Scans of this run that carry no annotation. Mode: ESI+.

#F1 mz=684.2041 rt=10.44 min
| m/z | rel. int. |
|---|---|
| 682.5695 | 249 |
| 681.5657 | 472 |
| 431.0786 | 161 |
| 430.0831 | 238 |
| 429.0824 | 705 |
| 361.0179 | 191 |
| 360.0204 | 332 |
| 359.0191 | 999 |
| 357.0586 | 127 |
| 356.0609 | 189 |
| 355.0605 | 632 |
| 342.0101 | 132 |
| 341.0077 | 325 |
| 299.0495 | 229 |
| 284.9966 | 219 |
| 281.0382 | 128 |
| 240.0798 | 103 |
| 239.0778 | 422 |
| 225.0248 | 331 |
| 221.0662 | 231 |
| 167.0321 | 162 |
| 149.0196 | 140 |

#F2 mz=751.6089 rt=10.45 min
| m/z | rel. int. |
|---|---|
| 751.6089 | 999 |
| 749.5860 | 8 |
| 749.5251 | 5 |
| 142.9137 | 5 |

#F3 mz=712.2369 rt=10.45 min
| m/z | rel. int. |
|---|---|
| 710.5906 | 203 |
| 710.1851 | 39 |
| 710.1527 | 34 |
| 709.5880 | 835 |
| 709.1699 | 92 |
| 708.5851 | 999 |
| 708.4664 | 31 |
| 664.4593 | 85 |
| 644.4351 | 38 |
| 608.3913 | 68 |
| 551.3173 | 46 |
| 495.2599 | 53 |
| 437.1826 | 30 |
| 429.0816 | 32 |
| 309.2651 | 60 |

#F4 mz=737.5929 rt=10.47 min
| m/z | rel. int. |
|---|---|
| 737.5925 | 999 |

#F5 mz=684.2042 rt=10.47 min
| m/z | rel. int. |
|---|---|
| 682.5692 | 177 |
| 681.5655 | 320 |
| 431.0807 | 146 |
| 430.0827 | 285 |
| 429.0822 | 686 |
| 418.9887 | 100 |
| 361.0182 | 153 |
| 360.0198 | 278 |
| 359.0194 | 999 |
| 356.0607 | 205 |
| 355.0604 | 590 |
| 342.0090 | 103 |
| 341.0074 | 359 |
| 299.0493 | 227 |
| 284.9962 | 186 |
| 240.0788 | 93 |
| 239.0785 | 434 |
| 225.0248 | 303 |
| 221.0656 | 215 |
| 167.0319 | 156 |
| 149.0196 | 193 |
| 147.0400 | 91 |

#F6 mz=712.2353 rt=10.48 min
| m/z | rel. int. |
|---|---|
| 710.5890 | 196 |
| 710.1683 | 45 |
| 709.5871 | 733 |
| 709.1664 | 71 |
| 708.5852 | 999 |
| 645.4390 | 36 |
| 644.4280 | 78 |
| 552.3293 | 31 |
| 551.3292 | 37 |
| 496.2666 | 31 |
| 309.2670 | 68 |

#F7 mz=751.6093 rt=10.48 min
| m/z | rel. int. |
|---|---|
| 751.6087 | 999 |
| 749.5999 | 11 |
| 748.5206 | 5 |
| 629.5818 | 9 |
| 310.2688 | 5 |
| 142.9154 | 5 |

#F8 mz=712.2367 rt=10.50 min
| m/z | rel. int. |
|---|---|
| 710.5916 | 188 |
| 710.1710 | 36 |
| 709.5873 | 710 |
| 709.1646 | 52 |
| 708.5850 | 999 |
| 309.2643 | 31 |

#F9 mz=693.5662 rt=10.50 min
| m/z | rel. int. |
|---|---|
| 693.5658 | 999 |
| 691.1580 | 57 |
| 690.1605 | 37 |

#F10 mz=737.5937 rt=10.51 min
| m/z | rel. int. |
|---|---|
| 737.5942 | 999 |
| 735.6094 | 25 |
| 735.4893 | 11 |
| 734.6021 | 38 |
| 734.5410 | 8 |
| 733.6006 | 6 |
| 179.0842 | 5 |
| 142.9115 | 20 |
| 74.0606 | 11 |

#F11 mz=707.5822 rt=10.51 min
| m/z | rel. int. |
|---|---|
| 707.5822 | 999 |
| 705.5639 | 9 |
| 705.1323 | 29 |
| 607.3933 | 7 |
| 551.3305 | 7 |
| 495.2643 | 8 |

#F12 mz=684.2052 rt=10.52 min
| m/z | rel. int. |
|---|---|
| 681.5665 | 157 |
| 431.0813 | 143 |
| 430.0840 | 247 |
| 429.0824 | 596 |
| 418.9883 | 98 |
| 361.0182 | 177 |
| 360.0194 | 302 |
| 359.0192 | 999 |
| 357.0593 | 104 |
| 356.0612 | 202 |
| 355.0605 | 591 |
| 342.0083 | 117 |
| 341.0075 | 361 |
| 299.0498 | 263 |
| 284.9964 | 210 |
| 281.0375 | 103 |
| 239.0788 | 447 |
| 225.0252 | 348 |
| 221.0663 | 228 |
| 167.0322 | 180 |
| 149.0193 | 216 |
| 73.0102 | 97 |

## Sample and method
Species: Rivulariaceae (cyanobacteria)
Mass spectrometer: maXis
Method: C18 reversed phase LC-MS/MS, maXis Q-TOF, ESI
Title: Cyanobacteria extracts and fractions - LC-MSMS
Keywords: Rivulariaceae, Cyanobacteria
MassIVE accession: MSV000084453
